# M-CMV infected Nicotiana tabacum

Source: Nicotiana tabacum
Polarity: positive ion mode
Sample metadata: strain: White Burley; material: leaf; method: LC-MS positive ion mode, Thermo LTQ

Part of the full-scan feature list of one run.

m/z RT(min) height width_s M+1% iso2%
221.9 4.01 1.8e6 3 11 3
190.1 4.01 1.5e6 3 11 -
172.2 4.01 7.3e5 3 - -
227.1 4.01 6.2e5 3 - -
204.0 4.01 4.6e5 3 - -
173.1 4.01 4.5e5 3 13 -
195.1 4.01 4.0e5 3 - -
205.1 4.01 1.3e5 6 - -
430.6 4.02 1.2e5 3 38 18
449.5 4.03 1.2e5 3 25 13
459.3 4.05 1.9e5 2 10 9
475.9 4.05 1.8e5 2 24 -
246.1 4.05 1.7e5 2 21 7
481.5 4.05 1.5e5 2 - -
823.2 4.07 6.6e5 2 46 18
845.5 4.07 2.4e5 2 44 15
292.3 4.07 2.2e5 3 22 -
181.1 4.11 2.9e5 4 - -
838.1 4.12 6.4e5 2 49 19
821.3 4.12 5.9e5 2 52 -
244.0 4.12 4.9e5 2 17 -
843.4 4.12 2.4e5 2 56 -
209.2 4.18 3.8e5 2 18 -
95.5 4.18 3.1e5 17 - -
294.0 4.18 1.6e5 2 22 -
483.1 4.19 2.3e5 3 25 -
348.2 4.19 2.2e5 2 18 6
278.3 4.20 7.9e6 2 23 3
342.3 4.21 1.2e5 2 24 -
412.5 4.22 1.2e5 2 34 -
212.0 4.22 1.9e6 2 20 3
195.1 4.22 2.0e5 2 - -
211.4 4.23 2.1e5 3 - -
309.1 4.25 1.4e5 2 23 12
450.3 4.28 6.4e5 2 23 6
455.4 4.28 3.9e5 2 20 6
246.3 4.32 3.6e5 2 16 -
318.2 4.32 1.8e5 2 21 -
290.4 4.35 1.4e5 2 20 -
190.0 4.35 1.4e5 2 - -
372.1 4.37 1.9e5 2 18 -
234.2 4.42 1.2e5 2 22 -
200.1 4.44 1.8e5 2 - -
807.4 4.45 8.4e5 2 41 13
829.5 4.45 2.2e5 2 42 15
95.7 4.46 4.5e5 5 - -
403.3 4.54 1.2e5 2 33 -
470.3 4.57 1.3e6 2 24 6
475.4 4.57 4.0e5 2 27 14
394.3 4.58 5.6e5 2 26 7
399.3 4.58 2.2e5 2 23 -
805.4 4.61 2.9e5 2 52 16
433.1 4.61 2.4e5 2 - -
232.1 4.61 1.4e5 2 21 -
226.0 4.62 1.0e7 2 - -
227.1 4.62 3.0e6 2 15 2
209.2 4.62 1.1e6 2 - -
231.2 4.62 4.0e5 2 - -
208.2 4.62 3.3e5 2 - -
210.2 4.62 3.3e5 2 18 -
434.8 4.62 2.9e5 2 - -
432.5 4.62 1.8e5 3 - -
225.5 4.63 2.5e6 4 - -
490.2 4.64 5.4e5 2 28 6
502.1 4.66 2.4e5 2 27 15
332.1 4.67 4.4e5 2 28 6
314.2 4.67 3.2e5 2 - -
330.3 4.67 1.9e5 3 - -
336.3 4.67 1.8e5 2 - -
315.3 4.67 1.7e5 2 31 13
331.1 4.68 7.5e5 3 - -
268.3 4.68 1.6e5 2 - -
96.1 4.68 1.2e6 7 - -
523.5 4.69 1.3e5 2 29 -
518.0 4.69 1.2e5 1 32 -
223.0 4.72 1.7e5 2 17 -
258.3 4.73 1.4e5 2 20 10
502.1 4.75 4.3e5 2 21 -
507.5 4.75 2.2e5 2 32 -
805.4 4.76 9.1e5 2 40 12
216.0 4.76 4.1e5 2 16 -
199.0 4.76 2.4e5 2 - -
827.5 4.76 1.9e5 2 59 14
416.1 4.79 8.2e5 2 24 6
95.7 4.79 5.9e5 6 - -
421.4 4.79 3.5e5 2 43 10
274.4 4.81 2.2e6 1 19 2
318.5 4.81 6.2e5 2 23 -
362.4 4.82 1.7e5 2 20 -
346.1 4.83 5.2e6 2 18 3
679.0 4.83 1.1e6 2 36 11
351.3 4.83 1.0e6 2 18 4
673.8 4.83 8.0e5 1 - -
672.9 4.83 2.3e5 2 - -
158.2 4.83 1.9e5 2 - -
213.0 4.83 1.9e5 2 - -
311.3 4.83 1.5e5 2 18 -
96.1 4.84 1.1e6 5 - -
244.2 4.85 6.9e5 2 17 5
230.3 4.85 3.5e5 2 20 -
266.3 4.85 1.7e5 2 19 15
502.1 4.86 1.3e5 2 30 -
290.4 4.87 1.4e5 2 - -
186.2 4.88 1.3e6 2 16 -
288.4 4.88 3.6e5 2 22 -
228.2 4.88 2.1e5 2 18 -
287.3 4.92 3.6e5 2 - -
345.4 4.92 2.1e5 3 - -
322.1 4.92 1.4e5 2 34 -
288.4 4.92 8.9e5 2 18 -
304.4 4.92 5.4e5 2 24 -
340.2 4.92 2.7e5 3 25 -
393.4 4.94 3.3e5 2 24 -
388.1 4.94 2.2e5 3 21 -
348.2 4.95 2.7e6 2 18 3
353.4 4.95 7.0e5 2 23 -
404.1 4.95 5.8e5 2 19 4
291.3 4.95 4.7e5 2 19 9
682.9 4.95 4.0e5 2 16 6
213.1 4.95 1.9e5 2 - -
677.7 4.95 1.9e5 2 43 -
356.1 4.95 1.8e5 2 - -
371.3 4.96 1.4e5 2 - -
225.3 4.96 1.2e5 2 - -
302.5 4.99 5.8e5 2 30 -
346.4 4.99 2.4e5 2 - -
309.2 4.99 2.2e5 2 24 -
502.2 4.99 1.7e5 2 24 8
95.6 5.01 2.9e5 5 - -
525.4 5.01 1.8e5 2 29 13
520.0 5.01 1.2e5 3 - -
332.4 5.02 1.5e5 2 - -
995.0 5.02 1.2e5 2 49 -
316.5 5.03 1.0e6 2 24 -
287.3 5.03 2.3e5 3 - -
345.4 5.03 2.0e5 3 - -
974.7 5.04 2.2e5 3 66 -
548.2 5.04 1.8e5 2 25 -
553.5 5.04 1.8e5 2 39 10
311.1 5.04 1.8e5 2 - -
356.1 5.04 1.5e5 3 32 -
318.4 5.05 1.5e5 2 - -
840.7 5.05 1.2e5 2 52 -
812.7 5.06 3.6e5 2 45 26
828.7 5.06 1.2e5 2 59 30
284.4 5.06 3.6e6 2 22 3
402.1 5.06 4.4e5 3 22 7
407.4 5.06 3.6e5 3 - -
330.4 5.06 3.5e5 2 - -
846.7 5.06 1.5e5 2 73 -
328.2 5.07 4.7e5 2 26 -
333.4 5.07 2.2e5 2 - -
634.0 5.07 1.7e5 2 37 -
639.4 5.07 1.3e5 3 40 -
275.2 5.08 4.9e5 2 21 7
626.2 5.08 1.3e5 2 32 -
631.4 5.08 1.2e5 2 28 22
344.3 5.09 2.0e6 1 24 -
327.3 5.09 1.3e5 2 - -
349.4 5.10 7.5e5 1 16 -
340.2 5.10 1.3e5 3 - -
343.4 5.10 2.1e5 2 - -
715.6 5.12 1.8e5 3 37 22
710.0 5.12 1.3e5 2 34 18
332.1 5.12 1.0e6 2 - -
287.3 5.12 4.9e5 2 20 -
337.2 5.12 4.2e5 2 - -
358.6 5.12 1.9e5 2 - -
346.3 5.12 1.4e5 4 - -
437.4 5.13 4.0e5 2 30 6
759.3 5.13 1.7e5 2 60 -
851.0 5.13 1.6e5 1 65 -
432.2 5.14 2.7e6 1 29 -
845.7 5.14 1.5e5 2 - -
758.5 5.14 1.4e5 2 - -
248.1 5.14 1.4e5 2 - -
338.1 5.14 4.1e5 2 25 -
303.3 5.14 3.9e5 2 - -
305.3 5.14 3.9e5 3 - -
343.4 5.14 2.8e5 2 - -
652.2 5.14 1.7e5 3 51 -
330.3 5.14 1.7e5 2 - -
304.3 5.14 1.4e5 5 - -
612.2 5.16 1.3e5 2 30 20
640.2 5.16 1.4e6 2 31 9
645.5 5.16 9.8e5 2 30 10
701.4 5.16 1.4e5 2 27 23
95.5 5.17 2.9e5 2 - -
328.2 5.18 1.2e6 2 20 -
333.4 5.18 4.5e5 2 20 -
643.0 5.18 1.3e5 2 29 -
356.1 5.18 2.5e5 2 24 -
361.4 5.18 1.9e5 2 30 -
699.5 5.18 1.2e5 2 45 -
287.2 5.19 3.9e5 2 22 -
305.3 5.19 3.0e5 2 23 -
553.6 5.19 1.4e5 3 25 -
468.6 5.20 1.9e5 2 - -
682.4 5.20 1.4e5 3 55 -
249.2 5.20 1.3e5 2 - -
